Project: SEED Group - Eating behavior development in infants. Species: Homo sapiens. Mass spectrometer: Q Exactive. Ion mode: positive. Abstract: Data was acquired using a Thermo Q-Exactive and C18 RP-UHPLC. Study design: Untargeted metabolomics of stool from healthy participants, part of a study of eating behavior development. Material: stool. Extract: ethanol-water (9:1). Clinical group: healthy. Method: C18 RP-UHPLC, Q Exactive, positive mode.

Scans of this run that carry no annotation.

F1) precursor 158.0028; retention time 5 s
#mass/charge	I %
55.9349	5
78.9972	10
97.0076	39
106.9919	49
125.0025	100
128.9506	5
135.9453	3
146.9613	3

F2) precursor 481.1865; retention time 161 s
#mass/charge	I %
70.0654	6
95.0491	3
110.0964	2
125.0055	6
137.0834	6
138.0915	4
149.1074	3
181.0793	8
183.0949	3
194.0871	10
215.1180	15
243.1485	2
247.0898	2
275.1209	100
276.1263	13
320.1787	11
330.1316	5
390.1357	67
391.1383	6
393.2097	5

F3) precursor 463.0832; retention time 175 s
#mass/charge	I %
110.0964	3
117.0480	4
125.0055	4
137.0835	100
138.0886	7
150.0913	5
199.0897	3
219.1255	3
272.0974	3
273.1043	3
278.9977	18
280.0045	3
284.1749	2
291.1155	12
292.1191	2
302.1855	4
317.1552	3
318.1628	5
335.1656	3
372.0325	5
463.0836	2

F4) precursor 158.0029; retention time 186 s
#mass/charge	I %
78.9972	8
97.0076	41
106.9920	42
111.0441	13
112.1121	3
125.0025	100
140.1069	2

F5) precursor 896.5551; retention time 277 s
#mass/charge	I %
79.0543	3
81.0336	4
81.0700	3
93.0698	3
95.0855	4
105.0698	3
121.1011	3
145.1011	3
147.1168	4
161.1323	3
213.1637	4
227.1429	4
235.1483	5
243.1377	15
245.1535	9
253.1583	7
271.1688	15
285.1840	3
297.1842	3
307.2412	15
317.2263	9
325.2518	3
335.2365	30
336.2392	3
353.2475	100
354.2508	9
357.2788	38
358.2831	3
371.2580	44
372.2610	4
389.2686	65
390.2717	6
392.3156	10
407.2791	52
408.2823	5
424.3055	9

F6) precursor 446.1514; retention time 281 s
#mass/charge	I %
56.9652	27
85.1012	4
95.0854	3
100.9910	41
119.0015	19
126.9701	12
128.9857	4
130.9474	3
137.0836	3
144.9808	66
146.9964	4
148.9580	10
162.9913	68
166.9685	11
172.9756	9
181.0018	5
190.9861	9
192.9477	17
210.9583	28
228.9689	7
229.0746	11
247.0851	76
248.0887	3
254.9478	40
265.0954	12
272.9583	100
277.0409	8
290.9688	13
295.0515	9
313.0619	8
339.0421	26
356.1551	5
357.0527	60
375.0638	5
423.1357	12
441.1467	16

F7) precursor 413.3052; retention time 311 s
#mass/charge	I %
67.0547	14
79.0544	13
81.0700	35
85.0284	25
93.0699	23
95.0492	13
95.0855	35
101.0597	17
105.0698	21
107.0855	28
109.1011	17
113.0598	13
119.0856	23
121.1011	22
131.0854	16
133.1012	24
135.1169	17
145.1011	30
147.1169	17
155.0703	11
157.1011	13
159.1169	30
161.1324	18
173.1323	16
175.1482	16
187.1482	11
199.1482	18
211.1480	16
213.1639	24
215.1797	13
227.1793	14
241.1949	11
319.2440	18
337.2518	25
395.2942	12
413.3049	100

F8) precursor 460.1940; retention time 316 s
#mass/charge	I %
162.1125	10
165.0909	2
337.1118	3
355.1241	3
373.1354	27
374.1389	2
391.1464	100
392.1495	8
396.1515	6
409.1568	10
414.1623	16

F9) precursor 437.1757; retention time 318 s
#mass/charge	I %
69.0338	9
79.0544	3
81.0700	2
95.0855	5
243.1226	5
337.1106	3
373.1355	16
377.2318	2
391.1463	100
392.1494	6
396.1514	5
409.1569	13
414.1636	17
432.1753	5

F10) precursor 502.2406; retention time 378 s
#mass/charge	I %
71.0858	2
89.0597	6
133.0858	3
379.1593	8
397.1714	15
415.1826	100
416.1859	9
433.1931	68
434.1964	6
438.1984	5
451.2031	6
456.2088	4

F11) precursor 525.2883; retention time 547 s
#mass/charge	I %
54.0535	3
58.9493	3
73.8879	3
103.9070	3
184.8889	34
202.0218	4
227.1999	8
252.8761	22
253.8763	4
294.1459	4
320.8639	9
464.4813	4
525.2887	100
